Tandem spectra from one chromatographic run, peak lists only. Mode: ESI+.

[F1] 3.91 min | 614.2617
207.045:239; 373.170:195
399.191:412; 436.341:999
437.347:255; 442.201:198
570.280:501; 571.287:217
611.402:252; 612.313:243

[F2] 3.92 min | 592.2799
149.026:134; 170.120:181
224.128:205; 447.213:209
500.382:128; 547.257:130
551.407:119; 564.334:213
565.343:138; 590.306:999

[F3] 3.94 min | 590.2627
170.115:334; 270.141:327
292.117:285; 341.197:289
447.209:383; 493.257:289
508.281:289; 546.284:695
564.327:999; 565.321:360

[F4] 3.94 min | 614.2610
135.115:500; 174.091:500
254.197:519; 261.101:500
357.236:500; 399.187:636
400.159:480; 417.193:842
436.343:999; 471.231:891

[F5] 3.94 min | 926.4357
176.033:131; 502.306:142
667.410:156; 722.843:124
809.424:122; 811.923:126
909.472:158; 922.005:999
923.013:149; 924.021:126

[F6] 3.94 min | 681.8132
130.086:152; 134.095:262
200.164:140; 228.165:302
446.266:999; 447.266:386
568.822:115; 603.322:119
617.310:155; 617.813:184

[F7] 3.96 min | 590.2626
243.148:311; 292.115:400
345.176:372; 375.188:999
391.189:460; 447.212:981
463.208:362; 546.280:293
564.320:488; 564.350:297

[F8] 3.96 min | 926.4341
620.343:746; 666.347:474
739.341:363; 809.416:396
810.404:402; 827.447:422
909.500:422; 922.019:908
923.018:999; 923.994:623

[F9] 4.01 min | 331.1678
105.068:360; 123.080:241
133.101:301; 149.128:253
153.054:647; 155.072:253
168.078:999; 315.194:247
322.236:584; 329.174:289

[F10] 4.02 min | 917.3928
170.064:539; 254.168:712
388.136:609; 453.242:586
546.000:632; 644.879:562
674.830:551; 701.267:643
789.977:999; 790.031:746

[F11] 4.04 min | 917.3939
134.101:788; 226.951:605
402.817:633; 693.853:619
777.787:605; 789.982:999
805.896:633; 824.345:802
853.037:577; 873.296:605

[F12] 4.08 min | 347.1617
139.035:481; 155.071:428
180.040:594; 181.053:436
183.075:421; 195.069:691
283.105:421; 320.159:458
328.180:533; 345.200:999

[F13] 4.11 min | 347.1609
139.037:891; 139.070:833
152.047:934; 153.054:697
164.082:417; 167.034:776
167.072:438; 195.065:999
345.148:460; 345.211:481

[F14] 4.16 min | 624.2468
229.075:413; 364.059:296
428.457:327; 442.257:370
452.239:321; 457.271:370
478.231:999; 504.417:302
561.916:296; 600.342:333

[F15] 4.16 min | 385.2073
123.115:595; 131.080:531
145.060:595; 149.098:606
166.121:893; 184.129:797
212.170:903; 227.191:999
262.218:531; 383.211:606

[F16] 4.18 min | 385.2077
103.056:408; 153.068:376
166.123:999; 293.972:479
306.228:440; 308.974:400
347.199:424; 369.118:392
370.238:400; 383.337:440

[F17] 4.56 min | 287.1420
109.108:984; 129.056:806
163.148:731; 215.146:731
249.222:865; 273.193:746
273.226:731; 285.123:761
285.278:776; 285.302:999

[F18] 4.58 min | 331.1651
103.981:819; 159.120:901
165.054:917; 169.083:999
193.081:851; 205.089:950
230.123:851; 274.184:819
291.032:999; 297.146:819

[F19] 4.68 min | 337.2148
135.120:207; 161.095:194
168.075:590; 170.087:275
181.084:198; 257.982:234
273.875:198; 295.143:275
335.173:198; 335.217:999

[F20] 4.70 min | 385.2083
111.083:461; 163.112:565
221.161:400; 229.131:524
257.168:406; 309.206:606
316.159:461; 325.207:999
328.189:427; 383.215:448

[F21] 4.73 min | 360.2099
95.087:643; 131.034:584
136.036:594; 169.089:604
169.123:564; 226.959:554
247.235:574; 357.141:574
358.157:999; 358.204:712

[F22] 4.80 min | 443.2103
145.103:119; 158.025:113
243.210:121; 351.199:111
371.234:109; 383.221:999
384.219:135; 401.208:107
401.235:125; 441.300:166

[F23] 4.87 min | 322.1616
137.028:625; 168.087:557
179.080:659; 208.119:579
214.175:625; 218.109:681
224.106:568; 234.141:557
243.133:852; 304.172:999

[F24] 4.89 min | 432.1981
229.996:846; 237.145:763
319.874:999; 346.170:846
355.188:819; 358.714:735
402.697:819; 429.216:777
429.358:763; 430.242:805

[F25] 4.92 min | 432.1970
158.972:606; 162.062:550
187.076:606; 344.889:550
373.095:572; 373.205:752
375.200:729; 385.974:561
397.052:595; 415.250:999

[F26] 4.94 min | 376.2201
105.077:744; 144.086:588
166.083:788; 170.037:643
177.072:788; 223.106:643
289.188:610; 291.198:999
329.174:799; 374.205:843

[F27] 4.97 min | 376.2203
161.071:239; 166.082:569
190.065:437; 222.107:297
265.147:227; 336.134:231
338.724:239; 358.206:384
373.203:281; 374.197:999

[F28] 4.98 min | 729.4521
166.083:154; 302.157:94
376.129:66; 376.247:999
377.248:282; 379.238:69
477.014:95; 566.362:73
567.374:94; 712.434:141

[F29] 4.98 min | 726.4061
166.086:84; 176.067:65
245.090:66; 320.831:62
373.202:115; 375.146:74
376.245:999; 376.342:85
377.247:215; 549.818:70

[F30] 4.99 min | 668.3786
332.230:999; 333.208:838
337.097:602; 341.184:655
376.247:795; 377.269:602
515.234:569; 572.815:569
655.461:634; 665.990:569

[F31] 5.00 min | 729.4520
166.084:88; 222.115:90
222.143:99; 233.142:88
247.202:101; 313.181:105
375.208:315; 376.246:999
377.248:302; 567.390:95

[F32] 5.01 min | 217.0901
102.937:719; 121.098:639
133.963:626; 135.124:999
163.123:693; 180.098:799
190.101:706; 193.006:626
195.154:746; 215.119:666

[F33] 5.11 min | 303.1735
161.152:802; 165.026:703
177.104:728; 179.071:641
203.147:641; 269.161:654
282.044:740; 301.124:999
301.174:913; 301.221:790

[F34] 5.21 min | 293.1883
105.071:327; 121.105:391
135.080:352; 140.108:608
160.132:999; 179.058:365
235.045:352; 248.143:359
274.213:327; 291.191:763

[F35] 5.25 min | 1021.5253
255.941:920; 368.846:862
413.262:822; 424.894:842
678.287:862; 913.300:842
935.526:881; 995.613:999
1000.661:881; 1004.226:940

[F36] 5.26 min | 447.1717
135.044:981; 152.068:999
153.056:526; 166.885:491
254.083:482; 263.143:517
292.192:648; 388.179:500
399.240:561; 411.219:736

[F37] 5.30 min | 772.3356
332.222:408; 428.287:288
446.285:380; 510.262:288
592.325:610; 594.336:999
594.392:322; 610.338:312
624.337:591; 673.142:331

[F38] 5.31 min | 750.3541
165.166:94; 262.217:183
376.179:138; 378.194:301
379.197:127; 570.342:999
571.343:536; 572.354:155
588.351:99; 729.334:73

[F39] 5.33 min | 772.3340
330.209:148; 444.270:169
446.285:273; 510.266:243
592.324:324; 593.328:212
594.337:361; 595.338:374
624.335:999; 625.339:297

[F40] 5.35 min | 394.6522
154.016:243; 193.084:293
232.049:210; 305.144:439
320.653:999; 321.148:249
321.660:257; 322.655:206
364.179:376; 385.674:196

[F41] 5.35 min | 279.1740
109.103:932; 123.118:999
129.070:504; 139.044:619
149.134:504; 151.148:524
157.106:561; 181.122:676
233.759:504; 277.215:942

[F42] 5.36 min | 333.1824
105.071:633; 136.049:544
156.093:622; 167.072:589
168.077:999; 196.111:566
205.082:999; 265.245:655
287.176:578; 331.204:755

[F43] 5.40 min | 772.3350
332.219:190; 444.271:320
446.286:487; 510.266:264
592.324:451; 593.328:204
594.338:492; 595.341:207
624.336:999; 625.340:265

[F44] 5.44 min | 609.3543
193.122:214; 305.207:194
333.203:401; 389.269:322
500.269:177; 547.394:999
548.390:536; 565.402:325
566.406:237; 606.592:181

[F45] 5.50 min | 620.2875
173.128:235; 266.113:425
266.143:226; 273.119:226
288.158:348; 355.159:999
356.163:407; 360.178:303
498.230:357; 521.271:253

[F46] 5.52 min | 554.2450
207.077:300; 284.129:120
293.148:852; 294.147:162
307.127:999; 308.131:324
323.120:153; 365.207:188
393.199:417; 394.204:238

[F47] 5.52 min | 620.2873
133.063:252; 266.118:587
283.128:335; 288.156:556
307.132:252; 355.165:999
360.206:268; 498.220:325
499.226:397; 554.280:592

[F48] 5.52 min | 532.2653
134.095:999; 135.097:280
180.104:289; 234.149:230
244.132:367; 262.143:207
305.179:201; 376.214:394
419.253:244; 505.302:216

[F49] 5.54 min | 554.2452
207.072:250; 207.108:113
265.148:145; 293.147:681
294.153:155; 307.126:999
308.133:231; 323.124:127
365.200:173; 393.197:319

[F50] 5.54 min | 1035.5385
411.296:330; 413.272:999
503.306:338; 542.057:316
554.274:646; 609.406:736
635.212:330; 693.388:323
735.220:353; 787.803:391

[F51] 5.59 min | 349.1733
181.081:561; 196.914:539
197.127:640; 199.168:539
213.085:629; 270.223:685
284.888:584; 288.195:550
290.117:640; 347.253:999

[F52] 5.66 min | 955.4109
269.105:420; 281.185:999
331.184:439; 399.923:485
418.329:513; 432.212:569
531.294:420; 707.366:523
842.522:439; 886.876:429

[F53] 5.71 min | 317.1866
106.079:160; 153.053:135
185.130:160; 191.095:138
221.147:150; 247.142:140
273.174:153; 315.166:240
315.188:205; 315.226:999

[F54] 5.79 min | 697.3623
339.191:469; 383.223:338
385.241:511; 466.253:356
489.355:755; 551.352:779
567.347:342; 635.409:999
636.423:380; 654.418:375

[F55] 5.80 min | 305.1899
102.035:632; 135.085:510
144.091:500; 154.065:632
163.123:551; 167.070:999
168.079:693; 173.137:581
218.210:540; 303.231:581

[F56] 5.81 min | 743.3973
307.202:70; 339.197:39
367.225:977; 368.226:200
369.237:55; 427.246:999
427.312:26; 428.250:302
429.256:79; 432.226:17

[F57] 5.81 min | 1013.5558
164.107:704; 227.141:445
263.142:451; 267.172:646
281.182:999; 298.211:558
418.235:467; 489.304:467
681.447:470; 697.403:532

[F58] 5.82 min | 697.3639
217.074:192; 339.194:400
379.131:361; 383.213:202
489.351:344; 533.353:236
551.351:383; 552.356:195
635.412:999; 679.400:195

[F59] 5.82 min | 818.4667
330.191:480; 331.198:148
618.438:152; 619.435:128
636.445:257; 637.445:174
654.454:268; 672.465:999
673.469:482; 674.475:206

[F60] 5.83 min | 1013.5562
164.107:443; 227.139:331
235.142:403; 263.140:849
264.137:356; 267.171:805
281.186:999; 298.211:493
418.231:877; 697.410:359

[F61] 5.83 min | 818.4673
271.247:181; 330.189:430
331.192:200; 618.437:281
636.445:290; 637.448:146
654.458:145; 655.460:196
672.468:999; 673.474:418

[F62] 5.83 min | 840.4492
310.125:244; 432.220:368
536.687:249; 594.399:488
595.402:244; 694.446:999
695.454:456; 696.465:272
740.450:451; 741.465:341

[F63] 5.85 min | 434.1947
122.092:11; 147.081:12
199.101:11; 211.208:13
285.144:11; 302.137:11
327.124:11; 362.342:13
396.251:27; 432.228:999

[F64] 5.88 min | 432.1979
146.107:458; 147.078:999
161.134:458; 226.951:698
269.126:556; 271.125:458
347.212:766; 369.242:563
370.230:563

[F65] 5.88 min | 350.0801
108.082:437; 110.077:487
164.159:429; 168.079:454
179.066:405; 223.094:999
265.955:380; 300.127:470
308.044:396; 321.204:388

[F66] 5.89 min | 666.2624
282.228:70; 339.193:999
340.197:380; 342.269:83
347.259:84; 350.105:735
351.106:106; 352.104:452
353.108:123; 354.102:81

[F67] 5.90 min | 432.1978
119.084:453; 269.128:666
352.099:729; 353.110:385
396.250:760; 429.187:999
429.321:349; 430.185:697

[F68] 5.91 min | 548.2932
203.111:633; 249.119:999
319.193:687; 321.174:651
334.906:517; 349.176:990
350.175:598; 421.231:571
487.324:633; 505.354:678

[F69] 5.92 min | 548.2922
109.063:89; 249.122:267
250.140:123; 321.179:593
349.173:999; 350.178:211
379.224:92; 403.247:108
421.230:328; 476.272:120

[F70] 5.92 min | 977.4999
144.075:505; 347.259:563
364.264:505; 526.792:597
548.328:999; 727.917:494
892.485:654; 954.551:597
957.595:597; 973.373:585

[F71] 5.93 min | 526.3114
121.064:260; 183.100:239
200.162:666; 228.159:999
229.169:260; 325.130:229
328.211:475; 399.282:722
400.286:500; 498.342:226

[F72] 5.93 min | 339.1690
105.071:718; 111.046:999
135.085:890; 139.070:874
159.110:827; 189.090:843
205.151:749; 250.115:764
275.897:796; 333.680:827

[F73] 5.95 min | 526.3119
100.112:220; 200.163:470
205.119:220; 210.150:653
228.160:999; 284.190:222
299.235:369; 345.235:282
399.286:575; 400.287:474

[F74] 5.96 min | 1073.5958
287.149:92; 454.209:85
490.757:90; 548.329:999
549.330:454; 550.342:99
633.316:83; 746.699:101
846.814:119; 1038.073:87

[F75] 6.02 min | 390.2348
149.020:492; 166.082:883
215.116:999; 273.156:399
315.163:423; 321.196:415
340.673:469; 378.167:407
387.192:392; 388.190:453

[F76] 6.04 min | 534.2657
194.082:382; 252.116:228
308.147:999; 309.145:324
330.204:637; 380.174:382
381.174:249; 444.271:631
462.282:661; 517.297:259

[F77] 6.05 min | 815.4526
207.148:447; 304.167:304
390.260:999; 391.268:633
431.940:292; 446.238:503
448.235:397; 484.279:317
516.812:397; 567.780:310

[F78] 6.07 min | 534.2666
194.082:569; 308.147:830
324.139:461; 330.202:999
331.210:344; 380.167:695
381.172:406; 444.277:516
462.277:744; 516.292:295

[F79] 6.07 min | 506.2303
164.106:816; 176.044:999
185.038:849; 300.231:849
327.225:849; 378.221:832
422.278:899; 476.178:832
490.264:866; 498.301:882

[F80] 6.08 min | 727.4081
175.954:271; 204.089:257
220.975:266; 222.108:252
235.149:243; 257.114:285
360.255:355; 390.257:999
527.312:304; 574.283:317

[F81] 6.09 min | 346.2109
142.080:196; 166.047:999
167.059:196; 189.027:196
216.143:192; 218.154:286
234.119:245; 279.108:207
291.131:279; 303.230:196

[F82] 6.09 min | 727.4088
165.088:263; 185.095:280
342.868:280; 390.258:999
390.320:269; 418.219:269
449.147:285; 641.328:307
661.429:340; 725.797:274

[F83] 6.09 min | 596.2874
218.127:375; 250.106:369
363.190:999; 363.245:363
364.181:420; 379.235:343
383.193:407; 401.201:483
402.219:553; 464.691:331

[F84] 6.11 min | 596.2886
263.137:665; 363.188:999
364.188:185; 383.188:300
401.209:243; 446.255:142
476.216:139; 551.266:134
568.328:233; 594.300:139

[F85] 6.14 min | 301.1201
129.070:473; 145.122:508
179.116:999; 198.106:491
245.078:614; 267.209:912
268.287:465; 282.987:535
299.077:465; 299.197:465

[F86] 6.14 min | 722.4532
361.248:578; 362.239:686
362.936:662; 371.173:602
401.228:999; 441.904:734
449.236:590; 561.704:710
606.965:650; 705.483:662

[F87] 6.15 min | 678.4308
189.085:400; 247.206:999
292.239:384; 341.268:446
358.207:384; 427.165:446
596.333:553; 597.313:492
661.460:699; 661.496:407

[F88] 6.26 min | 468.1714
133.102:709; 223.214:639
230.088:918; 268.105:651
345.190:674; 365.142:697
437.270:872; 438.253:802
465.216:999; 465.296:872

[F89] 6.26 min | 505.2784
142.071:416; 155.067:570
243.119:442; 265.171:320
319.183:340; 367.072:307
421.219:999; 437.224:365
443.310:442; 461.315:314

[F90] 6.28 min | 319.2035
109.067:145; 154.064:237
155.071:290; 177.093:154
181.088:186; 209.117:189
263.214:189; 265.184:154
317.091:151; 317.212:999

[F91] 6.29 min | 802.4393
230.136:92; 247.242:114
293.246:108; 330.190:339
362.304:160; 406.263:109
470.202:71; 622.430:999
623.435:249; 624.440:83

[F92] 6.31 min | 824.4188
422.141:282; 424.141:368
544.358:371; 546.371:293
644.407:320; 645.420:353
646.422:454; 647.434:296
724.424:999; 725.423:276

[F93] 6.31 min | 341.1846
106.055:608; 111.108:827
143.083:574; 155.080:563
160.128:528; 171.991:597
255.136:563; 323.886:540
325.262:540; 339.195:999

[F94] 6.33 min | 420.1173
155.071:238; 221.117:241
330.694:489; 333.167:225
335.185:193; 339.701:209
341.207:999; 342.210:243
402.275:207; 418.251:225

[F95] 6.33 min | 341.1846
136.121:581; 160.146:615
174.090:557; 180.159:581
241.108:557; 270.975:534
273.158:557; 301.138:500
339.189:801; 339.272:999

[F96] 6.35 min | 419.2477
112.054:404; 180.178:404
245.842:465; 293.131:701
330.691:671; 333.164:473
341.210:999; 370.698:397
411.720:419; 416.395:458

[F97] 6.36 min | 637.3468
343.233:311; 358.866:260
417.321:288; 516.371:288
571.127:279; 575.396:999
576.391:335; 593.409:488
594.395:302; 635.398:284

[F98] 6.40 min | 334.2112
162.100:403; 169.100:352
181.093:423; 193.086:877
204.112:352; 290.130:391
292.205:423; 306.200:326
332.232:999; 332.329:371

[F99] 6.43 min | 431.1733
121.063:400; 157.021:408
157.109:434; 187.071:426
205.120:999; 218.107:460
227.956:521; 291.243:530
363.243:400; 404.028:400

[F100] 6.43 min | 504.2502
112.058:582; 199.064:670
291.233:604; 303.168:626
352.356:615; 359.199:637
453.212:582; 478.729:571
485.348:922; 502.361:999

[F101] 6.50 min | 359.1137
110.061:292; 267.135:834
279.199:844; 280.201:292
285.143:415; 293.768:269
294.236:288; 323.159:999
324.161:306; 357.198:674

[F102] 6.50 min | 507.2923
133.982:805; 165.055:761
171.068:999; 173.077:999
175.061:805; 188.066:835
407.203:701; 483.854:761
493.389:880; 497.671:701

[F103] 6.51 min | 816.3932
141.093:527; 168.142:550
226.954:516; 259.154:617
325.220:584; 381.168:527
408.183:685; 421.237:516
562.345:999; 563.354:730

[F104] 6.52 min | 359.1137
185.133:125; 207.105:134
215.144:122; 267.137:171
279.194:999; 280.196:136
296.178:143; 320.238:120
323.166:321; 357.208:166

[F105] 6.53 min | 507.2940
155.066:579; 173.082:511
248.131:647; 285.141:556
397.113:647; 424.215:522
425.938:556; 445.274:568
499.676:534; 505.328:999

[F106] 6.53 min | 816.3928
152.110:965; 288.926:846
308.216:762; 313.133:779
359.149:914; 360.935:999
446.269:762; 661.314:762
704.339:948; 745.935:863

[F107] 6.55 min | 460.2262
95.103:511; 121.101:666
166.092:500; 220.142:618
241.053:690; 281.090:571
315.183:999; 325.209:500
441.325:880; 457.190:737

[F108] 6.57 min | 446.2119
119.084:815; 171.119:689
191.784:838; 245.127:792
303.193:609; 360.179:815
393.430:666; 410.259:999
411.270:792; 444.290:758

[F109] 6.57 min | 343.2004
107.084:523; 181.162:398
185.093:406; 201.130:351
205.120:351; 225.177:375
256.225:429; 266.287:343
341.207:999; 341.269:531

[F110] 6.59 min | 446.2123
410.266:999

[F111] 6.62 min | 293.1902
76.884:396; 117.091:344
121.066:350; 125.067:441
149.024:940; 149.133:389
160.132:999; 177.086:376
261.179:376; 291.187:363

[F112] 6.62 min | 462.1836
145.001:500; 223.066:500
243.121:655; 254.150:489
281.130:577; 303.238:533
334.183:555; 337.165:621
383.669:610; 460.258:999

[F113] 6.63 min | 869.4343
147.066:13; 446.243:999
446.378:17; 447.246:241
448.241:377; 448.354:18
449.240:91; 450.249:25
617.313:13; 715.257:15

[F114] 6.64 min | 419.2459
123.119:636; 149.028:765
174.125:765; 195.171:584
210.111:584; 227.188:713
253.134:739; 255.135:999
315.199:596; 387.725:622

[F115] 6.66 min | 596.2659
191.123:806; 244.133:794
263.134:770; 292.900:614
319.217:662; 349.226:975
385.992:758; 393.231:999
516.175:602; 526.286:614

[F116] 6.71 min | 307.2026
147.078:134; 148.985:139
149.019:224; 233.152:144
239.145:132; 289.833:156
291.281:129; 305.165:999
305.209:190; 305.239:144

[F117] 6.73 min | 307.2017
149.024:210; 172.094:189
179.144:193; 221.938:240
224.128:223; 285.134:304
304.195:206; 305.105:201
305.158:999; 305.211:197

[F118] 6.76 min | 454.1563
133.099:647; 179.146:705
182.092:647; 208.111:647
290.114:999; 315.184:647
323.135:676; 386.179:661
436.172:955; 438.174:661

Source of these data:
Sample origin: Cyanobacteria
Instrument: maXis
Preparation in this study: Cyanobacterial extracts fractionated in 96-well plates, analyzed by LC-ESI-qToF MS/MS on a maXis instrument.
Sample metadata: method: LC-ESI-qToF MS/MS, maXis
Dataset: Cyanobacteria
